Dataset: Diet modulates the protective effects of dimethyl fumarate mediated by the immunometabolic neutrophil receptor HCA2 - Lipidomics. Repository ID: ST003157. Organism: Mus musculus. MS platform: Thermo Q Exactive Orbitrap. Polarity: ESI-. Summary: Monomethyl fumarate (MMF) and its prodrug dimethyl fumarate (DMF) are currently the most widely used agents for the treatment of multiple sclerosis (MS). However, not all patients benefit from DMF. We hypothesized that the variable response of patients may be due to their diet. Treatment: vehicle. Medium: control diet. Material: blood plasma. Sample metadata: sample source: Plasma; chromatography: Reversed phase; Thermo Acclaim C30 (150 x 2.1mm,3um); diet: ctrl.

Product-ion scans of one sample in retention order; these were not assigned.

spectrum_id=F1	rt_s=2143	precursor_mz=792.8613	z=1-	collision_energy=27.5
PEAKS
70.9677, 28.98
91.9715, 52.49
91.9778, 100.00
112.9870, 64.70
136.8859, 32.89
232.0910, 30.32
244.1360, 30.20
248.9612, 64.55
319.7756, 34.25
720.6485, 33.13

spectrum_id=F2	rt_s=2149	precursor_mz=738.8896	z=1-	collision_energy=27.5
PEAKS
62.9780, 21.70
91.9746, 100.00
104.9470, 20.46
112.9874, 39.36
628.9152, 24.08

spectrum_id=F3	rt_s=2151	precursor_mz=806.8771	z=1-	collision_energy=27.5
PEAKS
91.9757, 100.00
154.9611, 24.23
248.9609, 28.08
487.9822, 23.51

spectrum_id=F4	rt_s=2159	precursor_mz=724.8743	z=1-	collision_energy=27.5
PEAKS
91.9734, 100.00
112.9874, 59.23
127.1181, 31.71
178.8161, 31.15
180.9746, 30.66
203.1419, 33.86
265.1280, 31.71
370.8670, 37.62
481.5717, 33.96
722.2380, 35.94

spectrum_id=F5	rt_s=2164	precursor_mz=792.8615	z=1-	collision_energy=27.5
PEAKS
60.0241, 26.71
83.9958, 31.74
91.9776, 100.00
112.9875, 70.31
169.1399, 34.45
248.9623, 53.22
316.9485, 32.23
714.3474, 33.72

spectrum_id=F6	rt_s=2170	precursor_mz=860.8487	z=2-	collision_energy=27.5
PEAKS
120.1481, 11.53
166.7604, 13.81
180.9734, 24.22
190.5265, 15.80
248.9608, 100.00
316.9478, 90.09
951.6201, 25.49
1125.5236, 27.39
1382.0605, 28.93

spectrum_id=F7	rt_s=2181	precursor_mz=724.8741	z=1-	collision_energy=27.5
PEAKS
91.9732, 100.00
94.9043, 30.08
112.9869, 80.37
227.9612, 34.13
248.9602, 61.82
316.9507, 42.09
352.7464, 27.93

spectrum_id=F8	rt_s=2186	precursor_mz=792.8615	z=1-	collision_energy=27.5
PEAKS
56.0642, 19.14
91.9740, 100.00
112.9876, 47.88
127.9687, 25.42
133.8981, 27.03
248.9621, 36.94
290.0713, 26.88
434.7879, 25.78

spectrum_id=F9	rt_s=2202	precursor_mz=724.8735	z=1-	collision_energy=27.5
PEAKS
91.9758, 100.00
112.9872, 74.02
121.8956, 18.10
127.8800, 19.18
137.8192, 18.36
240.8841, 19.10
248.9605, 52.39
286.0158, 26.66
297.8364, 19.53
458.1133, 18.98

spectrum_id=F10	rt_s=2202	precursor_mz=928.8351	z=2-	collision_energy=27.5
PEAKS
180.9738, 20.85
248.9609, 100.00
316.9476, 78.12
384.9362, 28.10
452.9216, 17.00
474.0582, 8.47
495.4610, 9.12
501.6638, 9.01
840.4848, 8.06
1099.0289, 9.97

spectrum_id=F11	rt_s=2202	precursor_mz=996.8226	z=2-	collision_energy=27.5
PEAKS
180.9740, 18.32
212.6913, 7.21
248.9606, 92.29
316.9476, 100.00
384.9364, 54.98
452.9244, 42.80
520.9128, 22.44
644.5295, 8.87
656.9039, 9.11
941.8745, 8.37

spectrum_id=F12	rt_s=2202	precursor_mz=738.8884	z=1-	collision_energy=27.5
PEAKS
73.0719, 20.17
91.9754, 100.00
108.1231, 19.70
112.9871, 33.79
248.9619, 41.28
262.9792, 23.27
265.7475, 21.29
277.7776, 21.80

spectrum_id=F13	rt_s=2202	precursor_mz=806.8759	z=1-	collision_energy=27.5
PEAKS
91.9724, 70.31
91.9782, 66.75
112.9872, 100.00
180.9735, 35.67
241.2295, 32.74
248.9607, 68.36
613.2043, 34.84
643.1377, 31.79
737.2238, 35.60
805.1912, 40.50

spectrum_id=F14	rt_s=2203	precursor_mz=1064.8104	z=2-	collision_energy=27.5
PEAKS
180.9739, 13.89
248.9605, 100.00
316.9475, 86.77
384.9345, 72.56
452.9211, 40.77
520.9128, 20.45
588.9034, 24.91
1275.7511, 10.13
1375.1864, 10.80
2085.0789, 11.45

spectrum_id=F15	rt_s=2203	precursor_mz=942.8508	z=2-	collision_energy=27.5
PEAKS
180.9730, 11.91
248.9606, 100.00
262.9761, 19.32
278.0768, 11.96
316.9481, 68.41
330.9648, 15.56
344.8741, 12.19
384.9351, 27.25
753.5542, 16.70
1824.4891, 16.21

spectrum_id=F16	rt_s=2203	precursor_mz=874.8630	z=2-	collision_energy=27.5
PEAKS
248.9609, 100.00
262.9762, 24.77
316.9481, 74.90
330.9645, 39.77
366.6861, 17.41
403.2755, 18.90
416.2047, 22.14
1077.6223, 28.34
1449.0781, 22.50
1460.1958, 29.83

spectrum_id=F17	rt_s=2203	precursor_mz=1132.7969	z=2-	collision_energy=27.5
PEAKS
180.9742, 13.40
248.9612, 77.25
316.9475, 100.00
384.9350, 69.63
452.9258, 40.45
520.9113, 39.58
588.8914, 26.71
791.7294, 13.35
838.6151, 12.34
983.6219, 12.77

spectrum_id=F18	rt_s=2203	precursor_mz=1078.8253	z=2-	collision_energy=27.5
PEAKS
180.9738, 31.74
248.9611, 79.79
316.9487, 100.00
384.9360, 74.46
398.9510, 30.98
452.9216, 41.63
466.9390, 49.83
907.7511, 26.03
1226.2236, 28.66
1953.6248, 28.10

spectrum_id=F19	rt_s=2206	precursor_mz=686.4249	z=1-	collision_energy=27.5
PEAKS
89.0770, 39.14
91.9780, 100.00
197.7997, 55.27
380.0148, 44.92
417.6856, 50.29

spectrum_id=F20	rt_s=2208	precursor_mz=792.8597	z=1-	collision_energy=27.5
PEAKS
91.9751, 69.68
108.8518, 32.40
112.9875, 100.00
218.0480, 41.82
248.9613, 80.62
481.0631, 38.75
576.8216, 39.67

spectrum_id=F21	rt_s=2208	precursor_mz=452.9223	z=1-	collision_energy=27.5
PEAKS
72.0517, 25.20
91.9756, 64.79
94.0504, 28.76
112.9870, 100.00
258.0157, 27.98

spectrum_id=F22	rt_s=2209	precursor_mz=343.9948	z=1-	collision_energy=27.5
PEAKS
91.9770, 34.47
103.9215, 17.24
219.0973, 18.31
240.0320, 17.59
245.9956, 19.23
256.0157, 58.20
262.0833, 17.60
296.7778, 16.49
300.0052, 100.00
343.9967, 56.74

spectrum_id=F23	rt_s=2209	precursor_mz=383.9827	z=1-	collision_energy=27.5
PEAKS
82.0172, 10.24
91.9762, 18.80
294.9943, 100.00
335.4060, 10.23
338.9856, 94.38

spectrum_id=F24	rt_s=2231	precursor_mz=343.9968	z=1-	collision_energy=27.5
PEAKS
91.9745, 23.19
104.9297, 15.84
115.0223, 9.47
158.9642, 14.58
227.9853, 23.67
229.7901, 10.78
256.0155, 47.78
300.0050, 100.00
343.9959, 52.25

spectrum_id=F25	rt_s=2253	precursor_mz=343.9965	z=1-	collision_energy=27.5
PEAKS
79.9102, 13.94
91.9747, 32.40
104.9297, 19.36
227.9842, 26.93
235.8790, 15.05
245.9943, 24.16
256.0162, 50.10
295.3386, 15.94
300.0050, 100.00
343.9943, 73.83
